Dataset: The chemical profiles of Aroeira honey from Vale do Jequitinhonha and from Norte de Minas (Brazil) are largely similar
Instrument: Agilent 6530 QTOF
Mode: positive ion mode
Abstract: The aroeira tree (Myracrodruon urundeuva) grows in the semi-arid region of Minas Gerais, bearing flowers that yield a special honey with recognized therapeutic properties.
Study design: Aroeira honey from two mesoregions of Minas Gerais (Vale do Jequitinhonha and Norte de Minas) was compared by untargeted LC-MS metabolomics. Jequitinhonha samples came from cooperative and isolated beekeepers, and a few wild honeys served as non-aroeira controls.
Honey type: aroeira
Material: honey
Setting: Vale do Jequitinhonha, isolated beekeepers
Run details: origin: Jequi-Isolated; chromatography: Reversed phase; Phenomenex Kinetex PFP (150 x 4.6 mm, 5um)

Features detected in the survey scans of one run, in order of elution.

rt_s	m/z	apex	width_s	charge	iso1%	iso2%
284	107.070	1.3e3	6	-	-	-
284	273.185	1.3e3	11	-	-	-
284	179.071	1.1e3	24	-	-	-
284	193.931	1.3e3	16	-	-	-
285	148.076	1.1e3	9	-	-	-
286	345.138	5.0e3	24	1	22	-
286	295.159	2.7e3	20	-	-	-
286	142.087	1.8e3	13	-	-	-
287	174.991	1.4e3	42	-	-	-
287	234.148	1.2e3	22	-	-	-
287	138.092	2.1e3	10	-	-	-
287	275.111	1.4e3	4	-	-	-
287	170.998	1.4e3	13	-	-	-
288	265.023	1.8e3	12	-	-	-
288	129.054	1.4e3	7	-	-	-
289	280.119	2.9e3	21	-	-	-
289	152.903	2.6e3	28	-	-	-
289	103.055	2.4e3	9	-	-	-
290	275.114	1.4e3	5	-	-	-
290	237.087	4.1e3	9	1	28	-
290	140.957	2.0e3	59	-	-	-
291	118.919	4.8e3	185	-	-	-
291	128.050	1.4e3	7	-	-	-
291	346.139	1.4e3	15	-	-	-
291	194.082	1.2e3	11	-	-	-
292	308.113	4.0e3	25	-	-	-
292	122.965	1.4e3	6	-	-	-
292	140.986	1.2e3	7	-	-	-
293	141.003	1.2e3	10	-	-	-
293	324.152	1.1e3	7	-	-	-
293	142.123	1.5e3	11	-	-	-
294	342.153	1.4e3	12	-	-	-
294	148.043	1.3e3	8	-	-	-
295	143.033	1.6e3	5	-	-	-
295	126.968	1.3e3	7	-	-	-
296	365.107	2.1e3	16	-	-	-
296	170.995	1.5e3	9	-	-	-
296	166.958	1.2e3	5	-	-	-
297	298.131	1.4e3	6	-	-	-
297	330.089	1.2e3	8	-	-	-
298	128.071	3.5e3	12	-	-	-
298	283.138	2.3e3	29	-	-	-
298	273.183	1.2e3	5	-	-	-
298	216.122	1.7e3	10	-	-	-
299	121.029	3.7e3	9	-	-	-
299	297.239	2.9e3	7	-	-	-
299	122.966	2.1e3	4	-	-	-
299	138.082	1.4e3	7	-	-	-
299	122.097	3.6e3	3	-	-	-
299	329.172	2.5e3	9	-	-	-
299	109.944	2.2e3	3	-	-	-
299	315.159	1.8e3	5	-	-	-
300	226.046	1.5e3	9	-	-	-
300	137.060	4.5e3	10	-	-	-
300	118.065	3.1e3	9	-	-	-
300	315.156	1.9e3	10	-	-	-
300	109.101	1.4e3	8	-	-	-
300	441.799	1.3e3	21	-	-	-
300	122.067	1.3e3	8	-	-	-
300	108.081	1.2e3	6	-	-	-
300	255.270	1.1e3	6	-	-	-
301	366.116	3.4e3	21	1	21	-
301	109.065	3.0e3	7	-	-	-
301	220.028	1.9e3	7	-	-	-
301	331.097	1.3e3	6	-	-	-
301	456.205	1.1e3	10	-	-	-
301	107.049	4.0e3	9	-	-	-
301	143.034	2.5e3	14	-	-	-
302	393.298	2.4e3	68	-	-	-
302	236.150	1.4e3	6	-	-	-
302	273.184	1.2e3	7	-	-	-
303	298.131	1.2e3	7	-	-	-
303	234.146	1.1e3	9	-	-	-
304	229.155	4.4e3	62	-	-	-
304	381.142	2.2e3	4	-	-	-
305	232.154	2.5e3	6	-	-	-
305	241.156	1.8e3	4	-	-	-
305	100.957	2.0e3	17	-	-	-
305	216.124	1.4e3	17	-	-	-
306	273.095	4.5e3	12	1	21	-
306	157.007	1.3e3	28	-	-	-
306	301.089	1.2e3	11	-	-	-
307	179.070	1.1e3	18	-	-	-
307	295.159	4.2e3	18	-	-	-
307	248.149	3.9e3	20	-	-	-
307	316.138	3.5e3	21	-	-	-
307	127.073	1.3e3	10	-	-	-
308	150.092	3.9e3	7	1	14	-
308	196.096	1.2e3	7	-	-	-
309	109.944	1.8e3	5	-	-	-
309	275.110	5.3e3	13	-	-	-
309	106.065	5.3e3	8	-	-	-
309	122.096	2.3e3	9	-	-	-
310	196.099	1.3e3	9	-	-	-
310	231.143	1.2e3	19	-	-	-
310	100.934	1.5e3	5	-	-	-
310	294.205	1.2e3	4	-	-	-
311	278.149	3.0e3	16	-	-	-
311	170.998	1.2e3	6	-	-	-
312	124.040	1.4e3	10	-	-	-
312	165.056	1.4e3	4	-	-	-
313	161.064	2.8e3	24	-	-	-
313	506.187	2.6e3	15	-	-	-
313	111.044	1.5e3	26	-	-	-
313	149.057	1.4e3	8	-	-	-
313	137.069	1.1e3	7	-	-	-
314	315.105	1.7e3	12	-	-	-
314	189.068	1.3e3	6	-	-	-
315	127.074	1.3e3	26	-	-	-
315	234.145	1.1e3	5	-	-	-
316	232.137	1.8e3	5	-	-	-
316	259.136	1.6e3	13	-	-	-
316	278.152	1.6e3	10	-	-	-
318	116.931	1.4e3	29	-	-	-
318	296.114	1.4e3	9	-	-	-
318	152.983	1.6e3	5	-	-	-
318	140.960	1.5e3	3	-	-	-
318	203.082	1.5e3	8	-	-	-
319	130.065	1.8e3	7	-	-	-
319	353.302	1.4e3	37	-	-	-
319	132.045	1.4e3	5	-	-	-
319	179.072	1.2e3	7	-	-	-
319	141.959	1.2e3	9	-	-	-
320	175.086	1.8e3	6	-	-	-
320	241.155	3.4e3	26	-	-	-
320	244.942	2.1e3	57	-	-	-
320	158.060	2.1e3	7	-	-	-
320	278.149	1.6e3	5	-	-	-
321	143.035	2.0e3	9	-	-	-
321	205.098	1.4e3	6	-	-	-
322	121.030	2.1e3	9	-	-	-
322	316.994	1.5e3	5	-	-	-
322	441.298	1.2e3	23	-	-	-
323	181.097	4.6e3	7	-	-	-
323	144.102	1.9e3	45	-	-	-
324	110.071	1.8e3	19	-	-	-
324	161.061	1.9e3	14	-	-	-
325	233.157	2.7e3	5	-	-	-
325	152.982	1.5e3	8	-	-	-
325	259.071	1.2e3	6	-	-	-
325	284.149	1.2e3	7	-	-	-
326	122.096	3.2e3	3	-	-	-
326	109.944	2.2e3	3	-	-	-
326	122.968	1.9e3	16	-	-	-
326	301.208	1.1e3	4	-	-	-
326	128.049	1.9e3	7	-	-	-
326	279.158	1.7e3	13	-	-	-
326	178.096	1.4e3	3	-	-	-
326	121.100	1.2e3	4	-	-	-
327	237.086	3.7e3	3	1	19	-
327	118.065	1.5e3	5	-	-	-
327	438.197	1.4e3	21	-	-	-
327	148.040	1.2e3	8	-	-	-
328	167.034	1.6e3	43	-	-	-
328	194.119	1.5e3	8	-	-	-
328	140.958	1.4e3	8	-	-	-
328	170.999	1.2e3	8	-	-	-
329	340.137	1.4e3	8	-	-	-
330	102.128	2.6e3	28	-	-	-
330	331.101	1.8e3	7	-	-	-
330	315.158	1.8e3	19	-	-	-
330	312.145	1.2e3	9	-	-	-
331	194.116	1.8e3	5	-	-	-
331	123.045	1.2e3	10	-	-	-
331	456.209	3.5e3	21	-	-	-
331	120.954	1.8e3	55	-	-	-
331	109.943	1.2e3	3	-	-	-
332	180.977	1.1e3	7	-	-	-
332	149.059	1.5e3	4	-	-	-
332	306.081	1.4e3	7	-	-	-
333	137.964	1.4e3	21	-	-	-
333	291.071	1.3e3	7	-	-	-
333	273.185	1.3e3	14	-	-	-
333	316.139	1.2e3	5	-	-	-
333	234.152	1.1e3	12	-	-	-
333	365.108	1.3e3	10	-	-	-
334	286.129	1.6e3	7	-	-	-
335	128.951	3.8e3	141	-	-	-
336	315.106	2.6e3	17	-	-	-
336	116.929	1.4e3	6	-	-	-
336	341.267	1.3e3	8	-	-	-
337	170.082	1.4e3	5	-	-	-
337	206.093	1.2e3	5	-	-	-
337	162.103	3.9e3	5	1	16	-
337	166.959	1.7e3	8	-	-	-
337	353.305	1.1e3	7	-	-	-
338	103.054	5.5e3	5	-	-	-
338	144.065	2.9e3	6	-	-	-
338	152.107	2.6e3	5	-	-	-
338	276.116	1.6e3	5	-	-	-
338	140.956	1.5e3	13	-	-	-
339	441.801	1.4e3	28	-	-	-
339	141.002	1.2e3	12	-	-	-
339	337.081	1.2e3	7	-	-	-
340	322.136	1.2e3	7	-	-	-
341	339.155	1.7e3	7	-	-	-
341	229.058	2.2e3	4	-	-	-
341	222.113	1.8e3	5	-	-	-
341	419.314	1.1e3	16	-	-	-
342	106.065	4.5e3	7	-	-	-
